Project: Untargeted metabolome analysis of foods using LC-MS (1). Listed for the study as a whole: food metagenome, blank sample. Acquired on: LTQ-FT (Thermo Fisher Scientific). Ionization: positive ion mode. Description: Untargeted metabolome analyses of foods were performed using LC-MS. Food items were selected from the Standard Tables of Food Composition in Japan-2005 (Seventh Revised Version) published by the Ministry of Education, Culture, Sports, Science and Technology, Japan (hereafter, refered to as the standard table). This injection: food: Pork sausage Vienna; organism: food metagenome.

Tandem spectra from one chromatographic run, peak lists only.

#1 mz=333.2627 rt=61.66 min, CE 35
# MINOR (5–25 %)
279.2769
# MAJOR (25–60 %)
315.1090
# DOMINANT (> 60 %)
297.2063

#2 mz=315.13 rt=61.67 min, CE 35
# TRACE (≤ 5 %)
255.0667
# DOMINANT (> 60 %)
297.2248

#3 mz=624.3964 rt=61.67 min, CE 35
# TRACE (≤ 5 %)
247.2188 339.4018 385.3406 511.2015 558.3896 582.2284 588.3275 588.9755
# MINOR (5–25 %)
264.2350 300.1934 409.3979 444.3624 462.4332 484.6652 562.4128 576.3675
# DOMINANT (> 60 %)
606.4750

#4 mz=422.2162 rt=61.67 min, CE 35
# TRACE (≤ 5 %)
150.9418 156.8653 240.8709 247.0374 248.7461 310.8975 323.4010 331.0500 347.3181 372.1960 373.1769 381.3733 395.0139
# MINOR (5–25 %)
229.2771 243.2682 261.3298 265.1114 319.0828 333.1318 337.1505 369.2102 380.2186 390.9712 392.3274 405.6844
# MAJOR (25–60 %)
403.7426 404.6955
# DOMINANT (> 60 %)
387.1961

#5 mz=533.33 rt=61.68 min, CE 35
# TRACE (≤ 5 %)
161.1596 185.0011 195.0611 353.4246 388.3157 420.1536 464.3817 501.3134
# MINOR (5–25 %)
175.9850 192.1422 307.3684 352.2712 378.3257 396.3970 409.1767 432.6619 442.4763 478.9133 484.2983 487.0933 504.1794 505.2496 507.7668 515.3715 516.3220 523.6230
# MAJOR (25–60 %)
312.0754
# DOMINANT (> 60 %)
329.1924

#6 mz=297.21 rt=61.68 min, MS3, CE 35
# TRACE (≤ 5 %)
243.1365
# MINOR (5–25 %)
261.1923
# DOMINANT (> 60 %)
279.2245

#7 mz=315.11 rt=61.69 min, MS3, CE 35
# TRACE (≤ 5 %)
273.0844 278.9879
# DOMINANT (> 60 %)
297.2780

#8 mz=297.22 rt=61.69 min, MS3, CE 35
# MINOR (5–25 %)
269.0995
# DOMINANT (> 60 %)
255.0887

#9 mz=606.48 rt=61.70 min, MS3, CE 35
# TRACE (≤ 5 %)
451.5353
# MINOR (5–25 %)
222.2746 324.3569 426.2249 588.4216
# MAJOR (25–60 %)
264.4820 444.3359
# DOMINANT (> 60 %)
282.3406

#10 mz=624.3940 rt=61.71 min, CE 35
# TRACE (≤ 5 %)
409.2028 570.5881
# MINOR (5–25 %)
300.2408 426.4203 444.4331 462.4545 588.4988
# MAJOR (25–60 %)
282.2941
# DOMINANT (> 60 %)
606.3626

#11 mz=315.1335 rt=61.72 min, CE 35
# TRACE (≤ 5 %)
255.1434
# DOMINANT (> 60 %)
297.1418

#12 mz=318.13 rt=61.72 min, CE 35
# TRACE (≤ 5 %)
300.2202
# DOMINANT (> 60 %)
201.0854

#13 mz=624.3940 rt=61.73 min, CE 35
# TRACE (≤ 5 %)
253.1773 266.3228 300.0703 324.1494 342.3464 351.1219 462.3021 592.6990
# MINOR (5–25 %)
264.3265 265.2897 283.3000 301.2343 410.4922 444.3553 445.5256 463.3717 558.5104 580.5433 588.7193
# DOMINANT (> 60 %)
606.4139 607.5021

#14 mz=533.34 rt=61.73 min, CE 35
# TRACE (≤ 5 %)
226.0862 299.0670 340.2834 372.2165 393.4744 395.4725 396.2918 459.3021 463.2695
# MINOR (5–25 %)
312.1848 314.3259 321.2654 335.3541 338.3554 353.2234 355.1900 366.3372 369.9634 447.5080 484.3849 488.3419 504.5117 505.4264 515.0615 516.2784 524.2556
# MAJOR (25–60 %)
192.0388
# DOMINANT (> 60 %)
329.1855

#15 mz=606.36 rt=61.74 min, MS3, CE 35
# TRACE (≤ 5 %)
264.6066 283.0301 289.0728 307.1668 360.4131 408.3347 409.3140 460.3683 474.2519
# MINOR (5–25 %)
263.9467 313.5035 426.4388 570.6031 587.3714 588.4423 592.0534
# DOMINANT (> 60 %)
282.3261 444.3646

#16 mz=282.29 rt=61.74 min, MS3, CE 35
# TRACE (≤ 5 %)
85.7833 90.7060 95.0176 120.8711 137.2081 211.2540 247.6413
# MINOR (5–25 %)
165.2207 238.5899
# MAJOR (25–60 %)
265.3378
# DOMINANT (> 60 %)
252.3102 264.3706

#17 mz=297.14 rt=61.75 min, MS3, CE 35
# MINOR (5–25 %)
269.1560
# DOMINANT (> 60 %)
255.0829

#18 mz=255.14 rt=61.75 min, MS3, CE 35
# TRACE (≤ 5 %)
78.8865
# DOMINANT (> 60 %)
240.1531

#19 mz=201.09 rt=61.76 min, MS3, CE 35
# TRACE (≤ 5 %)
114.7938 145.0248 159.1631
# MAJOR (25–60 %)
142.9710 172.9651
# DOMINANT (> 60 %)
171.0632

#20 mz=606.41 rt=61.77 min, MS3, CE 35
# TRACE (≤ 5 %)
244.6669 412.1437 588.4655
# MINOR (5–25 %)
293.5670 390.7582 569.9041 571.6266
# DOMINANT (> 60 %)
282.4283 444.5107

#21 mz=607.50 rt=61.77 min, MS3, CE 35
# TRACE (≤ 5 %)
252.1021 325.0171 393.5717 409.9771 484.2037 520.1328 575.2213 590.5718
# MINOR (5–25 %)
253.2149 264.3838 269.1705 289.5621 426.4821 427.5717 445.9952 571.5663 580.7846
# MAJOR (25–60 %)
265.3101 282.4001 444.6036 445.3163 589.4874
# DOMINANT (> 60 %)
283.4215

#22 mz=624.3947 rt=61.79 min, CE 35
# TRACE (≤ 5 %)
266.2020 409.2510 426.3914 606.9881
# MINOR (5–25 %)
300.2693 444.4244 462.4584 588.3747
# MAJOR (25–60 %)
264.2580 282.2442
# DOMINANT (> 60 %)
606.3073

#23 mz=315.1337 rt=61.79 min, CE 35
# TRACE (≤ 5 %)
255.1986
# DOMINANT (> 60 %)
297.1190

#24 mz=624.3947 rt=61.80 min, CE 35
# MINOR (5–25 %)
212.2127 265.2776 427.2812 445.3762 463.4858 489.0311 517.9435 529.5490 577.4105 588.5638 589.5639
# MAJOR (25–60 %)
283.3080 300.1621 426.3818
# DOMINANT (> 60 %)
282.3204 606.4664 607.4615

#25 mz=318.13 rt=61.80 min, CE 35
# TRACE (≤ 5 %)
99.9688
# MINOR (5–25 %)
300.0662
# DOMINANT (> 60 %)
201.0056

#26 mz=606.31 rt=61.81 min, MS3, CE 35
# TRACE (≤ 5 %)
265.3981 360.8694 373.5462 390.9126 409.5242 420.3531 571.1057 576.5911
# MINOR (5–25 %)
264.2403 281.7012 408.3118 426.5430
# MAJOR (25–60 %)
588.5505
# DOMINANT (> 60 %)
282.3627 444.4192

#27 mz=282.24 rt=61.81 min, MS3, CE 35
# TRACE (≤ 5 %)
95.1243 134.9254 209.4770 211.2645 221.2530
# MINOR (5–25 %)
247.3437 254.2734 265.2588
# MAJOR (25–60 %)
252.2948
# DOMINANT (> 60 %)
264.3676

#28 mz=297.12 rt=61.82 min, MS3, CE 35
# TRACE (≤ 5 %)
269.1950
# DOMINANT (> 60 %)
255.0811

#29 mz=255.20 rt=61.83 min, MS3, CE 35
# DOMINANT (> 60 %)
240.0414

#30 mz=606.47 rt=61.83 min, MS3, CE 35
# MINOR (5–25 %)
294.3629 391.1602 427.1096 545.6779 588.1326 588.7804
# MAJOR (25–60 %)
376.3458 444.2875 445.4596
# DOMINANT (> 60 %)
282.2024 426.4575

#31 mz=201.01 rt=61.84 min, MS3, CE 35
# TRACE (≤ 5 %)
117.0421 184.0353
# MINOR (5–25 %)
159.0660
# MAJOR (25–60 %)
114.9249
# DOMINANT (> 60 %)
142.9831 170.9680 173.0310

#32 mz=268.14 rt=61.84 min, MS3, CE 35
# MINOR (5–25 %)
252.2335
# DOMINANT (> 60 %)
212.0516

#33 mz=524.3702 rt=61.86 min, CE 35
# MINOR (5–25 %)
184.0572
# DOMINANT (> 60 %)
506.4444

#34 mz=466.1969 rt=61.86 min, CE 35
# TRACE (≤ 5 %)
225.0484 270.2856 271.1481 300.2323 301.2216 313.2896 392.0155 393.3194 407.2771 420.1407 420.9624 431.3769
# MINOR (5–25 %)
283.2701 299.2659 306.1565 331.1458 388.2254 403.2394 404.3340 422.2272 430.2714 449.3416 451.2808
# MAJOR (25–60 %)
285.1725 297.1484 343.2004
# DOMINANT (> 60 %)
406.3524 448.2882

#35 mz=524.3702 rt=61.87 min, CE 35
# MINOR (5–25 %)
184.0033
# DOMINANT (> 60 %)
506.4258 507.4653

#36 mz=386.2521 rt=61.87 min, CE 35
# MINOR (5–25 %)
350.2962
# DOMINANT (> 60 %)
368.2185

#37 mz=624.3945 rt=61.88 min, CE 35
# TRACE (≤ 5 %)
266.2322 266.9277 324.9790 408.4821 451.1635 463.3472 502.3134 533.0165 559.3726 575.3700 588.3314 597.2989
# MINOR (5–25 %)
265.2507 300.1624 301.2480 374.2778 380.3706 426.3369 427.4893 445.4539 462.5185 489.7291 589.4233 608.0925
# MAJOR (25–60 %)
282.3246 283.2628 606.4114
# DOMINANT (> 60 %)
607.3604

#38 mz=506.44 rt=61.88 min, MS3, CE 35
# TRACE (≤ 5 %)
162.9469 311.3600 323.6101
# DOMINANT (> 60 %)
447.2827

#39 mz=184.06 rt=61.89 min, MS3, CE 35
# MINOR (5–25 %)
124.7615
# DOMINANT (> 60 %)
86.0757 165.8154

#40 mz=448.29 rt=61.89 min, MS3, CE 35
# TRACE (≤ 5 %)
208.1605 226.0809 269.1467 281.4256 311.1392 313.3004 331.5480 360.3586 370.2693 371.4095 377.1570 389.0756 390.3406 413.1258 421.1066
# MINOR (5–25 %)
283.3420 386.2829 387.2182 401.8920 402.6783 403.6178 405.6380 412.3244 431.1848
# MAJOR (25–60 %)
388.2306 406.2394
# DOMINANT (> 60 %)
404.4366 430.2064

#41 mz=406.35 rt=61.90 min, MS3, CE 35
# TRACE (≤ 5 %)
228.1545 241.3087 273.0593 333.9982 348.1302 365.3704
# MINOR (5–25 %)
212.2415 237.9585 253.0524 283.3105 285.2806 332.3083 346.1835 360.2777 361.2060 363.3947 370.3162 379.1510 390.4439
# MAJOR (25–60 %)
284.1765 333.1846 347.2358 362.3191 378.2639 388.3885 391.2370
# DOMINANT (> 60 %)
271.1730 389.2405

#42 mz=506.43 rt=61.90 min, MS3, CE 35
# MINOR (5–25 %)
311.3184
# MAJOR (25–60 %)
126.5611
# DOMINANT (> 60 %)
447.3657 448.3752

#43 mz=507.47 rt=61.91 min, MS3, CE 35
# TRACE (≤ 5 %)
163.1038 181.1236 184.9093 433.2467
# MINOR (5–25 %)
447.4903
# DOMINANT (> 60 %)
448.3626

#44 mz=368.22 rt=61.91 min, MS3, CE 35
# TRACE (≤ 5 %)
275.2566 293.2664 304.3487 332.2505 340.2806
# MINOR (5–25 %)
322.3338
# DOMINANT (> 60 %)
350.3029

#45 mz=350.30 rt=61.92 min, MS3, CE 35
# TRACE (≤ 5 %)
162.8722 173.2039 185.8797 251.3159
# MINOR (5–25 %)
275.3497 286.3652 293.0474 314.1172
# MAJOR (25–60 %)
332.4004
# DOMINANT (> 60 %)
304.4030 322.3500

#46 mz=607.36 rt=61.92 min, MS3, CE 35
# TRACE (≤ 5 %)
265.3251 275.0553 323.9537 357.1252 361.4498 373.5252 379.5433 385.0862 410.3221 427.3878 474.2863 558.3431 559.5883
# MINOR (5–25 %)
264.4586 325.5010 341.5687 390.6363 426.3714 472.2034 570.4286
# MAJOR (25–60 %)
283.4472 444.5106 445.4548 588.6191
# DOMINANT (> 60 %)
282.3892

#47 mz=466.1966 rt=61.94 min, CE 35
# TRACE (≤ 5 %)
225.1367 271.2069 299.2581 313.0924 376.2778 407.1922 412.2844 421.2910 423.4089 431.2130 451.2833
# MINOR (5–25 %)
283.1743 301.2089 306.2127 331.1040 388.2817 393.2755 403.0547 404.3230 405.6880 422.3965 430.2332 449.2560
# MAJOR (25–60 %)
285.1370 297.1713 343.2214
# DOMINANT (> 60 %)
406.3229 448.2083

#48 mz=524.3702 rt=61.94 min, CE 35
# MINOR (5–25 %)
184.0997
# DOMINANT (> 60 %)
506.4482

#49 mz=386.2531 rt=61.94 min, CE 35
# MINOR (5–25 %)
350.3069
# DOMINANT (> 60 %)
368.2133

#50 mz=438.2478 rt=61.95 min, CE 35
# MAJOR (25–60 %)
403.1800
# DOMINANT (> 60 %)
420.9124

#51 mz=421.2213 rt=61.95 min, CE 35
# MINOR (5–25 %)
385.1591
# DOMINANT (> 60 %)
403.2244
